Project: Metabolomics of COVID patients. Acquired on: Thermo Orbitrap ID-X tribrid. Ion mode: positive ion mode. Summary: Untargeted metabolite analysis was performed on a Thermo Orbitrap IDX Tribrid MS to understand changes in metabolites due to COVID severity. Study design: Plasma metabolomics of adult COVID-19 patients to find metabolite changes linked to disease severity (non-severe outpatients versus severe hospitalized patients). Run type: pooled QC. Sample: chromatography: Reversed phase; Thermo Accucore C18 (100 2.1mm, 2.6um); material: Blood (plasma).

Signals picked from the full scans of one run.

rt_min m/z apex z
13.71 782.568 3.9e5 1
13.71 88.991 2.7e5 -
13.75 86.964 1.6e5 -
13.79 106.964 1.1e6 -
13.82 73.065 8.7e5 -
13.83 132.903 4.6e5 -
13.83 130.965 2.6e5 -
13.83 427.584 2.1e5 -
13.84 183.101 1.9e5 -
13.84 118.955 1.7e5 -
13.85 123.081 6.3e5 1
13.85 427.084 2.0e5 -
13.88 103.006 1.7e6 -
13.88 120.102 1.5e6 -
13.88 159.982 4.5e5 -
13.89 214.918 2.9e5 -
13.89 88.991 2.5e5 -
13.89 173.536 2.0e5 -
13.90 203.059 1.9e5 -
13.90 230.966 1.7e5 -
13.92 685.203 2.6e5 -
13.92 183.102 1.7e5 -
13.93 173.536 2.0e5 -
13.93 354.564 1.5e5 2
13.94 353.065 9.5e5 2
13.95 73.014 5.2e5 -
13.95 686.201 1.8e5 1
13.95 223.064 1.5e5 -
13.95 346.075 1.5e5 -
13.96 120.102 1.5e6 -
13.96 684.202 4.6e5 -
13.96 345.076 3.2e5 2
13.96 689.158 3.0e5 1
13.96 445.120 2.6e5 -
13.96 726.249 1.5e5 1
13.99 629.191 1.8e5 1
14.00 116.989 2.2e5 -
14.00 116.988 2.2e5 -
14.01 88.953 7.4e5 -
14.01 323.082 4.0e5 2
14.01 88.991 2.8e5 -
14.01 271.115 2.6e5 -
14.01 371.101 2.2e5 -
14.01 624.236 2.1e5 1
14.01 411.770 1.9e5 2
14.01 162.991 1.9e5 -
14.02 182.902 7.9e5 -
14.02 144.992 2.7e5 -
14.02 786.600 2.2e5 -
14.02 381.188 1.7e5 -
14.02 691.156 1.6e5 -
14.03 391.274 2.4e5 -
14.03 423.769 2.3e5 -
14.03 291.012 1.5e5 -
14.04 73.065 8.7e5 -
14.04 238.079 3.8e5 -
14.04 619.527 2.6e5 1
14.04 183.101 1.6e5 -
14.05 106.964 1.0e6 -
14.06 105.040 9.9e5 -
14.07 88.991 2.7e5 -
14.07 129.003 2.6e5 -
14.08 398.762 1.6e6 2
14.08 412.777 5.3e5 2
14.08 404.789 2.0e5 2
14.09 390.773 4.3e5 1
14.17 133.035 1.6e6 -
14.23 134.959 7.9e5 -
14.25 429.373 2.1e5 1
14.27 758.569 7.4e5 1
14.27 73.065 6.5e5 -
14.27 105.040 4.8e5 1
14.28 134.035 4.2e5 -
14.28 390.773 4.0e5 2
14.28 120.020 2.3e5 -
14.28 201.087 1.7e5 -
14.28 86.956 1.5e5 -
14.29 101.096 8.8e5 -
14.29 88.991 3.4e5 -
14.29 68.982 3.2e5 -
14.29 73.014 2.5e5 -
14.29 169.086 1.6e5 -
14.30 130.159 2.1e5 -
14.31 129.102 2.2e5 -
14.31 413.781 1.9e5 2
14.31 331.045 1.8e5 -
14.32 159.113 1.6e5 -
14.32 209.079 1.6e5 -
14.32 376.222 1.5e5 -
14.33 106.964 8.9e5 -
14.33 86.956 8.1e5 -
14.33 299.080 1.9e5 -
14.34 86.964 5.7e5 -
14.34 198.940 2.5e5 -
14.34 423.770 2.1e5 -
14.34 413.786 1.7e5 2
14.35 412.778 1.6e6 2
14.35 88.991 1.3e6 -
14.35 463.741 9.8e5 1
14.35 230.966 3.4e5 -
14.35 139.007 1.7e5 -
14.36 86.956 1.3e6 -
14.36 477.757 2.3e5 2
14.36 138.952 2.2e5 -
14.36 187.028 2.2e5 -
14.36 528.720 2.0e5 -
14.36 264.955 1.6e5 -
14.36 362.886 1.6e5 -
14.36 232.928 1.1e6 -
14.36 203.059 1.0e6 -
14.36 344.876 6.7e5 -
14.36 92.950 3.7e5 -
14.36 189.044 3.2e5 -
14.36 87.956 3.1e5 -
14.36 124.976 2.8e5 -
14.36 410.762 1.9e5 -
14.36 122.097 1.7e5 -
14.36 476.749 1.6e5 -
14.36 357.189 1.5e5 -
14.37 191.023 3.7e5 -
14.37 219.054 2.2e5 -
14.37 273.065 1.7e5 -
14.38 246.944 1.9e6 -
14.38 130.965 1.4e6 -
14.38 218.911 4.6e5 -
14.38 131.002 2.5e5 -
14.38 232.891 2.3e5 -
14.38 259.049 1.8e5 -
14.39 106.964 1.2e6 -
14.39 168.980 6.0e5 -
14.39 177.007 4.4e5 -
14.39 125.986 3.3e5 -
14.39 189.007 2.5e5 -
14.39 119.982 2.3e5 -
14.39 153.005 1.9e5 -
14.39 157.017 1.7e5 -
14.39 199.028 1.6e5 -
14.39 227.059 1.5e5 -
14.39 253.141 1.5e5 -
14.40 88.991 1.6e6 -
14.40 162.991 7.8e5 -
14.40 464.243 3.9e5 -
14.40 174.991 3.3e5 -
14.40 235.049 3.2e5 -
14.40 71.952 2.7e5 -
14.40 400.267 1.9e5 -
14.40 201.044 1.6e5 -
14.41 411.770 9.4e5 2
14.41 118.964 8.3e5 -
14.41 237.110 3.7e5 -
14.41 171.033 2.7e5 -
14.41 371.265 2.2e5 -
14.41 229.038 2.2e5 -
14.41 211.094 2.1e5 -
14.41 118.955 1.9e5 -
14.41 295.152 1.7e5 -
14.42 217.075 3.0e5 -
14.42 363.112 2.3e5 -
14.42 181.084 2.2e5 -
14.42 245.033 2.1e5 -
14.42 223.094 2.1e5 -
14.42 283.115 1.6e5 -
14.42 425.785 1.6e5 -
14.42 255.054 1.5e5 -
14.42 381.188 1.5e5 -
14.42 282.905 1.5e5 -
14.42 327.178 1.5e5 -
14.43 166.985 1.5e6 -
14.43 301.141 3.8e5 -
14.43 90.949 2.3e5 -
14.43 231.054 2.0e5 -
14.43 325.162 1.7e5 -
14.43 341.157 1.5e5 -
14.43 474.834 1.5e5 -
14.44 136.954 1.6e6 -
14.44 205.988 5.4e5 -
14.44 152.969 5.1e5 -
14.44 118.944 5.1e5 -
14.44 267.120 2.4e5 -
14.44 214.929 2.2e5 -
14.44 193.084 2.1e5 -
14.44 173.535 2.0e5 -
14.44 169.086 1.8e5 -
14.44 103.978 1.6e5 -
14.44 109.065 1.5e5 -
14.45 104.948 6.6e5 -
14.45 108.959 5.6e5 -
14.45 106.944 2.4e5 -
14.45 243.054 2.0e5 -
14.45 285.131 1.7e5 -
14.45 312.861 1.6e5 -
14.45 343.173 1.5e5 -
14.46 88.991 1.6e6 -
14.46 130.965 1.3e6 -
14.46 132.903 1.1e6 -
14.46 122.975 7.1e5 -
14.46 120.959 3.6e5 -
14.46 121.987 3.1e5 -
14.46 311.147 1.8e5 -
14.47 101.096 9.0e5 -
14.47 89.961 4.8e5 -
14.47 188.918 4.4e5 -
14.47 74.974 3.1e5 -
14.47 88.084 3.0e5 -
14.48 173.079 2.5e5 -
14.48 154.965 2.0e5 -
14.48 169.086 1.6e5 -
14.49 164.929 3.1e5 -
14.49 324.456 2.3e5 -
14.49 91.957 1.8e5 -
14.49 331.463 1.6e5 -
14.49 183.102 1.5e5 -
14.49 130.906 1.5e5 -
14.50 267.647 2.4e5 -
14.50 291.503 1.7e5 -
14.51 275.490 1.4e6 2
14.51 106.964 1.2e6 -
14.51 258.995 1.2e6 1
14.51 144.992 1.1e6 -
14.51 259.477 7.1e5 -
14.51 216.911 4.8e5 -
14.51 250.471 3.8e5 -
14.51 143.959 2.0e5 -
14.51 277.487 2.0e5 -
14.51 184.885 1.9e5 -
14.51 284.476 1.8e5 -
14.51 226.969 1.6e5 -
14.52 123.003 1.7e6 -
14.52 461.988 1.1e6 1
14.52 141.050 9.8e5 -
14.52 266.484 7.5e5 2
14.52 73.065 7.5e5 -
14.52 291.021 4.9e5 -
14.52 284.495 4.7e5 -
14.52 268.482 4.6e5 -
14.52 202.932 4.3e5 -
14.52 229.893 3.1e5 -
14.52 277.006 2.9e5 -
14.52 273.040 2.8e5 -
14.52 466.019 1.9e5 -
14.52 421.993 1.8e5 -
14.53 155.029 1.7e6 -
14.53 102.055 1.2e6 -
14.53 448.009 4.2e5 1
14.53 117.982 2.6e5 -
14.53 282.498 2.0e5 -
14.53 234.958 1.9e5 -
14.54 206.956 6.1e5 -
14.54 224.966 5.9e5 -
14.54 173.092 5.3e5 -
14.54 238.982 4.1e5 -
14.54 116.990 3.1e5 -
14.54 291.012 2.2e5 -
14.54 212.983 2.0e5 -
14.54 252.961 1.8e5 -
14.54 198.967 1.8e5 -
14.54 429.962 1.7e5 -
14.55 226.962 1.8e6 1
14.55 194.936 1.7e6 -
14.55 179.903 1.5e6 -
14.55 403.983 8.5e5 1
14.55 212.946 4.4e5 -
14.55 220.935 3.8e5 -
14.55 389.967 1.9e5 -
14.55 308.448 1.7e5 -
14.55 244.973 1.7e5 -
14.55 385.972 1.6e5 -
14.55 210.951 1.5e5 -
14.56 180.902 1.8e6 -
14.56 159.982 1.1e6 -
14.56 159.076 6.5e5 -
14.56 131.082 6.1e5 -
14.56 192.940 5.8e5 -
14.56 178.902 5.6e5 -
14.56 127.956 5.4e5 -
14.56 115.015 5.3e5 -
14.56 214.929 4.4e5 -
14.56 190.090 3.5e5 -
14.56 153.070 3.4e5 -
14.56 129.066 2.8e5 -
14.56 97.004 2.5e5 -
14.56 153.034 2.5e5 -
14.56 332.030 2.3e5 -
14.56 479.999 2.1e5 -
14.56 113.977 1.9e5 -
14.56 440.993 1.6e5 -
14.56 433.993 1.5e5 -
14.57 119.082 9.3e5 -
14.57 87.972 6.5e5 -
14.57 135.023 5.0e5 -
14.57 121.044 5.0e5 -
14.57 130.050 3.7e5 -
14.57 219.000 3.3e5 -
14.57 128.964 2.0e5 -
14.57 221.051 1.7e5 -
14.58 139.055 1.9e6 -
14.58 109.024 1.5e6 -
14.58 95.009 1.3e6 -
14.58 188.075 2.8e5 -
14.58 187.001 2.6e5 -
14.58 229.999 2.2e5 -
14.58 219.028 2.0e5 -
14.58 279.057 1.5e5 -
14.58 147.076 1.5e5 -
14.59 113.019 1.4e6 -
14.59 205.082 1.3e6 -
14.59 117.982 6.6e5 -
14.59 163.988 6.0e5 -
14.59 309.986 2.5e5 -
14.59 464.084 2.2e5 -
14.59 205.012 2.1e5 -
14.59 201.017 2.1e5 -
14.59 103.967 1.8e5 -
14.59 85.956 1.7e5 -
14.60 107.029 9.1e5 -
14.60 121.008 7.1e5 -
14.60 149.003 6.5e5 -
14.60 99.935 5.8e5 -
14.60 454.026 2.5e5 -
14.60 422.000 2.3e5 -
14.60 382.005 2.2e5 -
14.60 418.958 1.5e5 -
14.60 345.012 1.5e5 -
14.60 396.021 1.5e5 -
14.61 262.025 8.7e5 1
14.61 149.972 5.3e5 -
14.61 134.045 3.4e5 -
14.61 88.953 2.0e5 -
14.61 472.037 2.0e5 -
14.61 289.008 1.8e5 -
14.62 440.010 4.3e5 1
14.62 88.040 3.3e5 -
14.62 235.086 1.7e5 -
14.63 127.039 5.9e5 -
14.63 522.089 2.0e5 1
14.63 476.964 1.7e5 -
14.63 413.053 1.6e5 -
14.64 118.979 1.2e6 -
14.64 217.082 1.0e6 -
14.64 342.015 8.5e5 1
14.64 244.014 7.9e5 -
14.64 276.004 2.5e5 -
14.64 108.959 2.2e5 -
14.64 383.965 1.6e5 -
14.64 200.024 1.5e5 -
14.64 479.961 1.4e5 -
14.65 317.056 1.9e6 1
14.65 88.969 2.8e5 -
14.65 235.100 2.0e5 -
14.66 367.991 8.0e5 1
14.66 132.958 7.1e5 -
14.66 104.964 3.8e5 -
14.66 447.011 2.4e5 -
14.66 131.951 1.9e5 -
14.67 163.977 1.3e6 -
14.67 337.062 1.9e5 -
14.68 190.071 2.7e5 -
14.72 263.087 2.7e5 -
14.74 84.045 1.4e6 -
14.74 353.011 2.3e5 -
14.74 219.004 2.3e5 -
14.78 102.055 7.9e5 -
14.78 102.970 3.4e5 -
14.79 84.045 1.2e6 -
14.79 123.003 1.0e6 -
14.79 145.050 9.3e5 -
14.79 130.965 3.5e5 -
14.80 127.039 6.3e5 -
14.80 100.076 5.0e5 1
14.80 235.098 2.1e5 -
14.80 235.085 2.0e5 -
14.82 88.076 2.7e5 -
14.83 130.965 4.4e5 -
14.83 119.086 4.2e5 -
14.85 100.076 5.4e5 -
14.85 293.088 3.5e5 -
14.85 372.023 2.1e5 -
14.85 235.085 1.5e5 -
14.87 102.970 4.4e5 -
14.87 98.984 4.2e5 -
14.87 293.106 2.9e5 -
14.88 119.086 5.7e5 -
14.88 99.044 3.5e5 -
14.92 166.026 6.3e5 -
14.94 189.087 1.5e6 -
14.95 119.086 6.4e5 -
14.95 79.021 4.7e5 -
14.95 74.097 2.4e5 -
14.97 130.965 5.7e5 -
14.97 102.970 5.7e5 -
